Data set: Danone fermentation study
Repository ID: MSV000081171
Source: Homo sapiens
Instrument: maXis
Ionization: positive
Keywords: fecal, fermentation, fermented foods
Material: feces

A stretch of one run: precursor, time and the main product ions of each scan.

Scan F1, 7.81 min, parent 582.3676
Product m/z, Height
85.0985, 3
87.0447, 15
145.0832, 2
163.9093, 2
200.1095, 3
229.1367, 2
235.1816, 3
256.1290, 2
258.1770, 2
328.1713, 2
337.0985, 2
415.2278, 2
559.3699, 2
559.8688, 2
579.4354, 2
579.8853, 7
580.3895, 6
582.3684, 100

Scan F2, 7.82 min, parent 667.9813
Product m/z, Height
105.8458, 63
117.0900, 100
175.1334, 52
216.1429, 41
226.9479, 55
233.1747, 70
244.1758, 40
311.2938, 40
313.1553, 42
337.1066, 66
445.5235, 39
580.1571, 47
597.4173, 66
659.9580, 71
665.4417, 55
665.4965, 45
666.4366, 55
667.9760, 69

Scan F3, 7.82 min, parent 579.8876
Product m/z, Height
87.0430, 100
98.1039, 37
101.0689, 53
106.9456, 44
117.0903, 57
175.1255, 37
184.9012, 40
200.1189, 91
203.1315, 39
216.9270, 43
243.9461, 40
283.2100, 47
287.1849, 40
367.1048, 40
481.3137, 37
566.3735, 39
577.3701, 63
577.3983, 49

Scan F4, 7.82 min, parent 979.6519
Product m/z, Height
128.9525, 10
143.1114, 10
158.9629, 15
179.0892, 9
184.2119, 12
193.1276, 9
226.9506, 26
230.9821, 9
337.1042, 10
367.1107, 10
681.8003, 9
762.2615, 10
775.5797, 10
933.6470, 14
975.7065, 15
976.5848, 11
976.7071, 10
979.6505, 100

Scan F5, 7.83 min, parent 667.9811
Product m/z, Height
81.0282, 22
87.0451, 19
117.0945, 23
175.1341, 28
215.1474, 21
226.9555, 38
244.1623, 20
362.9341, 17
375.1801, 15
498.4046, 15
597.4020, 16
621.7249, 16
659.4617, 41
659.9720, 20
665.3914, 26
665.4488, 65
666.4501, 20
667.9804, 100

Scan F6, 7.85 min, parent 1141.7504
Product m/z, Height
153.0907, 8
200.9546, 11
226.9514, 24
362.9275, 9
521.8399, 8
554.9470, 8
600.8433, 8
608.9127, 8
633.4113, 9
785.3739, 8
866.8945, 7
1037.7321, 7
1048.7683, 9
1049.7573, 8
1086.6990, 8
1096.7384, 10
1137.7863, 13
1141.7397, 100

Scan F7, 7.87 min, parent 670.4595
Product m/z, Height
90.9765, 2
120.9810, 2
186.1232, 6
244.1773, 5
285.0516, 3
311.2619, 3
345.1304, 3
352.9045, 3
361.2377, 3
407.2011, 5
430.9195, 3
631.4641, 3
649.2537, 3
667.4465, 6
667.5043, 3
667.9749, 4
668.4774, 8
670.4549, 100

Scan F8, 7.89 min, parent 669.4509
Product m/z, Height
123.0788, 7
158.9608, 11
226.9476, 19
227.1337, 8
244.1656, 13
337.1096, 9
353.1935, 8
401.2973, 8
525.5022, 9
561.3838, 8
563.3774, 10
659.4207, 8
665.4692, 13
666.4318, 12
666.9710, 11
667.4154, 9
667.4891, 15
669.4497, 100

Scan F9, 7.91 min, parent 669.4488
Product m/z, Height
80.9483, 9
140.0712, 13
158.9643, 10
170.1200, 9
186.1201, 9
204.9860, 10
215.0420, 9
226.9536, 10
311.2965, 14
313.1979, 9
331.7318, 10
407.2032, 10
583.1023, 12
603.8177, 9
667.4092, 9
667.4633, 15
667.5032, 21
669.4535, 100

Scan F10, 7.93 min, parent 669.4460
Product m/z, Height
214.1416, 6
226.9284, 9
243.1559, 6
254.9473, 7
395.7950, 6
534.0314, 7
577.3041, 6
597.3840, 6
620.9942, 6
632.8975, 6
649.4031, 6
659.4532, 6
666.4332, 7
666.9357, 6
667.0991, 8
667.4521, 10
667.5115, 10
669.4483, 100

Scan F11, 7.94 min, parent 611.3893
Product m/z, Height
87.0430, 7
93.1016, 6
111.0827, 6
200.9519, 10
226.9526, 7
279.0580, 5
280.1228, 5
336.9273, 5
337.1104, 5
374.7278, 5
404.8874, 7
448.7029, 6
490.4193, 6
588.8838, 7
609.3294, 13
609.4354, 12
609.4662, 7
611.3912, 100

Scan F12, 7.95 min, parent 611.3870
Product m/z, Height
81.0262, 5
87.0448, 10
200.1145, 4
200.9555, 6
226.9470, 4
237.1083, 4
256.1431, 6
258.1625, 4
293.2034, 4
313.1349, 4
336.9250, 8
533.3728, 7
541.9307, 5
560.8608, 5
603.3984, 4
608.3730, 5
609.4150, 8
611.3916, 100

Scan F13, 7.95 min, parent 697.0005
Product m/z, Height
117.0886, 56
118.0991, 34
175.1352, 56
186.9138, 39
230.8541, 44
261.1170, 38
262.8911, 35
273.1870, 68
323.0555, 38
332.6802, 40
337.1062, 100
422.8893, 55
505.3263, 37
540.4745, 39
655.8276, 39
659.3541, 57
693.4462, 38
696.9980, 59

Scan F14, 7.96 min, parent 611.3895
Product m/z, Height
81.0343, 4
87.0441, 9
99.0796, 4
218.9226, 2
226.9513, 3
229.1467, 6
261.1737, 3
316.2087, 2
336.9157, 3
337.1152, 4
386.8560, 2
531.3343, 3
577.3868, 2
588.3876, 8
608.3686, 3
609.3534, 5
609.4221, 7
611.3892, 100

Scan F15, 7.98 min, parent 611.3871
Product m/z, Height
81.0314, 3
87.0441, 16
158.9646, 2
184.8876, 2
200.1140, 2
258.1629, 3
283.2748, 3
287.1877, 3
398.7872, 2
473.2857, 2
475.2843, 2
588.3829, 7
588.9040, 4
608.8648, 2
608.9083, 6
609.3375, 3
609.4214, 4
611.3887, 100

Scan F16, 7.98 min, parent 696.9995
Product m/z, Height
81.0285, 32
117.0909, 100
158.9620, 37
186.1231, 35
186.9092, 40
215.1383, 35
226.9604, 44
232.9711, 33
233.1724, 68
245.2354, 33
245.8488, 31
282.6938, 33
337.0602, 37
337.1021, 85
369.7564, 33
585.4221, 33
688.9840, 54
697.0001, 78

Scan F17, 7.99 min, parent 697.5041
Product m/z, Height
117.0906, 41
175.1308, 52
215.1461, 38
226.9471, 30
227.9403, 27
233.1776, 62
273.1857, 77
420.9022, 30
528.2534, 34
621.4100, 34
677.4483, 36
688.4916, 29
694.4990, 34
695.5132, 42
697.5011, 100

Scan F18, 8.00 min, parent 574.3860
Product m/z, Height
143.0719, 5
183.1353, 6
184.8876, 5
185.8958, 4
194.1407, 6
243.2862, 4
264.1796, 12
265.2619, 5
291.2187, 4
337.1151, 11
346.7841, 4
493.7704, 4
527.3708, 4
538.4564, 6
571.1537, 5
571.8531, 10
572.3502, 6
574.3916, 100

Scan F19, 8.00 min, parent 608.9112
Product m/z, Height
81.0346, 53
87.0445, 57
140.0715, 59
152.0659, 46
200.9512, 46
287.1791, 42
336.9243, 42
516.7569, 100
570.2538, 48
575.3539, 52
588.3834, 85
589.8453, 48
605.3674, 53
605.9452, 44
606.4064, 94
607.3673, 43
607.4083, 56
608.9114, 68

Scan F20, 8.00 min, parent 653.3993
Product m/z, Height
137.1378, 4
204.9770, 4
282.2776, 3
327.2926, 3
337.1054, 100
338.1073, 18
339.1158, 3
401.2187, 4
421.5156, 4
463.3596, 3
585.3121, 5
585.4166, 15
586.4121, 12
607.4074, 10
608.0427, 3
650.4321, 5
650.6124, 5
651.4316, 6

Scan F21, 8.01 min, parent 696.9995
Product m/z, Height
117.0929, 68
118.9872, 36
175.1311, 48
226.9514, 53
227.9522, 41
302.1991, 39
313.1834, 41
337.1071, 100
414.2704, 38
422.8759, 35
425.2588, 40
447.2309, 38
447.3027, 51
679.4465, 38
688.4835, 45
691.0933, 38
693.4565, 41
695.4266, 71

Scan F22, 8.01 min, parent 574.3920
Product m/z, Height
99.0411, 5
121.1013, 6
141.1653, 6
142.9491, 5
250.2294, 6
262.1205, 5
337.1026, 14
457.0240, 6
485.2933, 5
499.2000, 6
505.3457, 6
553.4988, 7
571.3629, 31
571.4174, 6
571.4646, 6
571.8420, 5
572.8781, 5
574.3864, 100

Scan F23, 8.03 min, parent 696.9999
Product m/z, Height
99.0787, 48
117.0922, 83
146.1065, 49
175.1357, 75
200.9558, 55
215.1540, 100
226.9451, 91
244.1648, 85
252.8712, 75
331.2111, 52
447.3007, 85
505.3334, 98
547.2736, 49
644.1072, 58
689.0027, 74
689.4379, 57
692.6214, 60
692.9427, 51

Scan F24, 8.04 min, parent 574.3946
Product m/z, Height
87.0483, 13
137.0965, 8
145.1086, 8
184.8423, 11
184.8891, 21
254.8959, 10
278.2968, 9
323.1001, 10
337.1066, 15
410.9136, 8
458.8986, 12
469.3115, 8
515.3433, 9
571.3603, 17
571.8585, 11
572.3611, 13
572.8552, 9
574.3945, 100

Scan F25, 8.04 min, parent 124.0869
Product m/z, Height
123.0758, 5
123.0920, 11
124.0380, 15
124.0854, 100

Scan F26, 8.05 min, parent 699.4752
Product m/z, Height
134.8698, 2
175.1327, 3
184.9510, 2
200.9499, 3
208.9502, 2
226.9524, 7
242.1571, 2
331.2235, 2
331.7463, 2
337.1131, 2
362.9246, 3
389.2463, 3
428.3230, 2
505.3341, 3
688.4763, 2
696.9427, 2
697.4982, 4
699.4808, 100

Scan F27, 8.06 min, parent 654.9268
Product m/z, Height
117.0908, 7
133.1088, 11
215.1441, 9
235.2282, 7
305.1659, 7
329.2357, 7
337.1064, 100
338.1071, 25
339.1158, 14
365.1378, 7
369.2384, 7
585.4078, 7
620.6273, 9
625.6733, 7
632.4275, 7
651.4538, 10
652.8168, 7
654.9315, 31

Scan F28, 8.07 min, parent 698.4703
Product m/z, Height
115.0738, 6
117.0908, 28
157.1063, 6
175.1313, 8
186.1238, 15
215.1271, 6
226.9548, 6
233.1720, 7
244.1711, 8
352.8967, 6
389.2578, 6
530.0078, 6
634.4323, 6
688.9749, 7
695.2180, 6
695.4478, 8
695.9938, 11
698.4711, 100

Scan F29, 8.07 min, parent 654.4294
Product m/z, Height
87.0457, 5
90.9833, 4
175.1171, 4
215.1513, 5
223.0912, 5
226.9619, 4
317.9531, 4
337.1048, 100
338.1085, 33
369.2603, 7
430.9076, 5
493.3529, 4
651.4811, 5
651.5091, 6
652.0418, 5
652.3716, 7
652.4280, 10
654.4249, 30

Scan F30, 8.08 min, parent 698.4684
Product m/z, Height
170.0903, 7
175.1286, 10
184.0785, 6
226.9542, 14
311.2914, 6
337.1039, 11
338.1101, 7
345.2271, 6
359.8932, 7
430.9082, 8
498.9066, 6
557.8348, 8
679.7388, 6
695.5258, 7
695.9787, 9
696.4740, 10
696.5303, 6
698.4703, 100

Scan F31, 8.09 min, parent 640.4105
Product m/z, Height
85.1001, 6
87.0427, 6
117.0920, 8
128.9516, 9
161.1373, 6
169.0821, 6
186.1203, 8
217.0616, 7
329.0079, 6
434.9455, 6
487.3614, 13
617.8979, 10
637.3759, 8
637.4436, 10
637.9664, 8
638.4221, 9
638.6009, 11
640.4071, 100

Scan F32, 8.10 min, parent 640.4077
Product m/z, Height
87.0441, 24
155.1081, 4
164.9321, 5
226.9418, 5
259.9023, 7
268.1294, 5
337.1197, 5
352.7921, 4
526.2638, 4
570.8810, 5
617.9095, 4
636.9218, 6
637.3779, 5
637.8889, 6
637.9250, 7
638.3839, 4
638.4362, 31
640.4105, 100

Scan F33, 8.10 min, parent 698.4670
Product m/z, Height
141.1606, 5
158.9674, 7
186.9097, 5
226.9173, 6
226.9543, 16
256.1643, 7
337.0958, 6
366.1481, 6
387.2476, 6
389.2497, 7
401.2198, 7
496.9851, 5
566.8857, 5
655.1346, 5
695.4831, 10
696.4650, 15
696.6740, 6
698.4723, 100

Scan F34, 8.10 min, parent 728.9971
Product m/z, Height
128.9565, 11
176.0342, 9
186.1328, 12
403.2526, 15
449.2809, 9
465.2101, 13
471.3436, 11
536.2543, 8
561.3488, 9
592.8134, 12
661.9520, 14
725.3478, 11
725.5145, 14
726.4850, 19
726.5494, 25
727.4108, 9
727.4778, 28
729.0059, 100

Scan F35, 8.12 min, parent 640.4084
Product m/z, Height
87.0439, 12
200.1224, 3
258.1632, 2
298.6911, 2
316.7108, 3
325.1946, 2
374.7498, 2
525.3246, 2
573.3718, 2
617.4052, 4
617.8982, 3
620.1872, 2
637.3851, 4
637.9222, 6
638.1819, 2
638.3561, 4
638.4312, 9
640.4103, 100

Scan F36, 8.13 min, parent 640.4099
Product m/z, Height
87.0453, 12
89.0572, 1
145.0767, 2
198.1258, 1
276.1649, 2
283.2624, 2
316.7115, 1
337.0975, 3
404.0083, 1
421.2947, 1
480.8257, 2
617.4108, 3
617.9153, 3
637.3908, 2
637.4434, 2
637.9381, 10
638.4403, 8
640.4085, 100

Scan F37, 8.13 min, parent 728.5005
Product m/z, Height
186.1182, 3
235.1730, 2
256.9861, 3
291.2227, 4
301.0469, 3
302.2053, 3
685.4316, 2
718.0059, 3
724.6098, 28
725.4868, 3
725.6149, 15
725.8345, 3
725.9211, 3
726.0255, 10
726.4331, 3
726.5133, 4
726.6200, 5
728.5015, 100

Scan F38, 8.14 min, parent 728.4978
Product m/z, Height
117.0895, 5
175.1304, 3
226.9462, 1
233.1679, 2
301.0478, 2
418.3064, 2
563.3784, 2
641.9142, 1
717.3997, 2
721.1791, 1
724.6094, 6
725.4194, 1
725.5389, 2
725.6091, 5
725.8293, 1
726.0256, 5
726.5254, 4
728.4989, 100

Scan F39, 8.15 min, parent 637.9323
Product m/z, Height
87.0446, 50
158.9631, 42
200.0889, 25
226.9531, 100
258.1566, 65
294.8654, 25
337.1101, 28
362.9249, 48
418.2960, 25
495.3336, 25
502.9532, 28
545.3748, 24
558.4108, 31
617.4066, 69
617.9081, 55
635.3954, 35
635.4724, 36
637.9302, 80

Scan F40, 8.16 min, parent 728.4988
Product m/z, Height
99.0816, 1
117.0919, 3
175.1336, 2
215.1439, 2
233.1742, 2
244.1640, 3
271.1550, 1
273.1959, 1
301.0487, 1
331.2327, 1
337.1063, 2
717.4954, 1
724.6129, 2
725.4926, 2
726.0196, 7
726.5209, 6
726.6166, 1
728.4991, 100

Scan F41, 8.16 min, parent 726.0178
Product m/z, Height
117.0877, 46
159.1376, 12
175.1334, 24
214.1378, 13
226.9516, 13
233.1660, 14
244.1671, 20
252.8787, 13
337.1060, 30
594.6636, 13
696.6926, 13
717.4879, 22
722.4704, 15
723.4956, 22
723.6019, 100
724.4623, 29
724.5120, 30
726.0210, 58

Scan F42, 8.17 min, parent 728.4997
Product m/z, Height
117.0888, 2
158.9626, 1
175.1349, 1
215.1486, 2
216.1581, 1
226.9507, 1
233.1722, 1
244.1653, 2
252.8780, 1
273.1880, 1
505.3253, 1
718.0093, 2
724.4692, 1
724.9701, 1
725.5118, 1
726.0281, 5
726.5190, 3
728.4979, 100

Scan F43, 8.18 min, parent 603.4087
Product m/z, Height
90.9790, 5
157.1238, 4
162.9041, 8
188.1008, 5
203.1262, 4
206.1418, 4
226.9393, 4
244.9434, 4
252.8794, 4
256.9624, 4
259.0716, 4
337.1044, 6
362.9410, 4
365.1371, 4
544.0718, 4
600.4434, 7
600.9342, 8
603.4076, 100

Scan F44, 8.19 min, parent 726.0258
Product m/z, Height
101.0948, 44
175.1308, 60
215.1451, 84
251.9884, 43
331.2196, 76
337.1060, 37
505.3321, 50
679.4445, 50
689.8855, 34
718.0104, 41
718.4808, 44
723.3861, 37
723.4872, 67
723.5986, 84
724.4033, 41
724.4528, 46
724.4872, 66
726.0298, 100

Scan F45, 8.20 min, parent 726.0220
Product m/z, Height
117.0888, 55
158.9683, 61
184.8879, 46
186.1219, 100
215.1515, 42
233.1778, 39
244.1672, 61
273.1840, 35
291.2174, 36
313.2004, 33
389.2504, 44
429.2805, 35
505.3282, 54
679.4500, 36
722.5861, 35
723.5370, 36
723.5948, 51
724.4643, 98

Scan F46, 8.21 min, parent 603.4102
Product m/z, Height
123.0782, 4
155.1707, 5
157.1084, 4
157.1352, 5
343.2136, 4
346.1511, 4
427.3020, 5
436.7961, 5
468.8077, 5
489.3188, 4
534.3702, 5
599.5040, 6
600.4384, 6
600.9318, 6
601.3611, 5
601.4274, 5
601.5224, 8
603.4128, 100

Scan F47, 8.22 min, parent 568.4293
Product m/z, Height
93.0710, 15
95.0870, 14
145.1057, 18
161.1277, 15
163.1460, 14
169.0989, 13
171.1148, 25
187.1490, 15
190.1594, 12
211.1471, 14
226.9520, 43
231.0935, 12
282.2750, 13
362.9252, 44
430.9220, 22
477.3599, 12
566.4506, 18
568.4268, 100

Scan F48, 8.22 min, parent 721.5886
Product m/z, Height
81.0370, 6
117.0913, 32
158.9653, 7
175.1332, 19
184.8887, 12
186.1249, 11
226.9534, 12
233.1784, 8
244.1577, 6
320.8661, 8
337.1072, 8
447.2947, 9
487.3209, 7
501.3264, 7
621.4219, 8
696.4661, 6
701.8132, 7
721.5850, 100

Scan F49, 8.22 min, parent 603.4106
Product m/z, Height
132.9911, 6
133.0846, 6
177.1727, 7
186.1268, 8
211.1039, 5
238.1544, 6
260.9119, 7
297.0114, 6
308.0025, 5
365.1254, 8
530.1896, 6
566.3224, 6
596.0136, 7
600.4783, 5
601.4211, 6
601.4720, 5
601.8723, 7
603.4092, 100

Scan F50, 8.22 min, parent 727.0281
Product m/z, Height
87.0419, 83
117.0888, 89
158.9572, 58
175.1366, 63
184.8853, 85
226.9495, 100
252.8685, 60
273.1912, 59
505.3502, 59
563.3782, 65
621.4164, 56
679.4658, 54
718.0214, 66
723.4022, 52
723.5927, 94
724.5931, 61
724.9738, 94
727.0227, 74

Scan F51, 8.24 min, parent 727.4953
Product m/z, Height
99.0812, 11
117.0922, 13
158.9641, 10
175.1355, 17
215.1469, 9
226.9598, 13
302.2007, 10
445.2782, 10
599.4286, 20
679.4644, 10
717.5090, 13
723.6083, 9
724.3942, 17
724.4683, 15
724.9669, 12
725.0109, 9
725.4966, 12
727.4901, 100

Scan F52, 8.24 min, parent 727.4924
Product m/z, Height
101.0983, 8
117.0906, 21
166.1308, 10
233.1746, 10
331.7230, 9
337.0930, 8
389.2462, 14
563.3697, 9
599.4314, 28
600.4222, 13
718.0029, 10
724.3870, 12
724.4654, 27
725.0182, 9
725.4418, 12
725.5067, 25
725.5599, 9
727.4929, 100

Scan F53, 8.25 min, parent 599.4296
Product m/z, Height
127.0740, 8
133.1040, 7
144.0927, 8
261.0894, 7
268.2682, 7
274.2733, 10
311.2898, 9
376.2748, 13
396.3628, 9
541.8316, 10
561.0199, 7
591.4227, 9
596.6003, 8
596.7443, 9
596.8950, 7
597.4381, 16
597.5980, 16
599.4293, 100

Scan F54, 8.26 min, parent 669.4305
Product m/z, Height
87.0433, 8
90.9788, 6
157.1070, 2
200.1267, 3
229.1409, 2
319.2316, 2
599.2422, 2
599.4296, 61
600.4341, 21
601.4341, 8
621.4214, 7
622.4061, 7
646.4507, 3
666.9548, 8
667.0635, 3
667.4452, 10
667.5173, 3
669.4293, 100

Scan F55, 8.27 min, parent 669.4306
Product m/z, Height
87.0426, 7
90.9758, 3
203.1252, 2
226.9477, 2
229.1447, 3
337.1040, 2
599.3101, 1
599.4279, 31
600.4289, 11
601.4379, 3
621.4062, 6
622.4051, 2
646.4226, 2
666.7721, 2
666.9575, 13
667.0938, 3
667.4561, 9
669.4315, 100

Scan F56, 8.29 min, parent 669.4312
Product m/z, Height
87.0441, 11
90.9775, 2
157.1243, 1
200.1234, 2
203.1291, 2
229.1439, 3
287.1840, 3
417.2512, 2
599.3486, 1
599.4299, 15
600.4274, 5
601.4217, 1
621.4196, 2
622.4119, 2
646.9236, 1
666.9517, 12
667.4527, 12
669.4332, 100

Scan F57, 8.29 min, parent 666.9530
Product m/z, Height
87.0442, 60
200.1210, 21
226.9506, 16
229.1418, 18
258.1588, 20
287.1859, 15
287.6840, 17
589.3422, 16
599.4328, 100
600.4323, 72
621.4042, 19
646.4213, 21
646.9282, 19
663.4716, 19
663.9295, 21
664.4785, 15
665.4187, 20
666.9594, 58

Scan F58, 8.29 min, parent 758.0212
Product m/z, Height
107.9593, 5
148.9635, 4
200.9483, 5
215.1446, 10
226.9495, 8
231.0514, 3
320.9660, 4
365.1367, 18
366.1392, 10
369.1732, 4
728.4997, 7
737.5917, 4
755.0400, 13
755.4637, 5
755.5298, 12
756.3297, 4
756.4942, 20
758.0188, 100

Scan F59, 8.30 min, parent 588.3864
Product m/z, Height
99.0833, 16
121.0976, 8
128.9529, 6
130.9536, 5
131.0538, 6
158.9650, 5
161.1250, 6
184.8855, 10
252.8733, 8
295.1808, 4
327.3375, 6
337.1023, 5
425.3115, 4
565.8857, 5
585.2843, 9
585.4369, 12
586.3766, 4
588.3823, 100

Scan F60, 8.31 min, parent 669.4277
Product m/z, Height
81.0309, 2
87.0432, 6
128.9560, 2
203.1269, 2
226.9509, 2
229.1449, 2
337.1046, 2
417.2508, 2
599.3770, 2
599.4276, 11
600.4321, 5
621.4018, 3
646.4154, 2
646.9159, 2
666.4530, 3
666.9552, 8
667.4480, 5
669.4307, 100
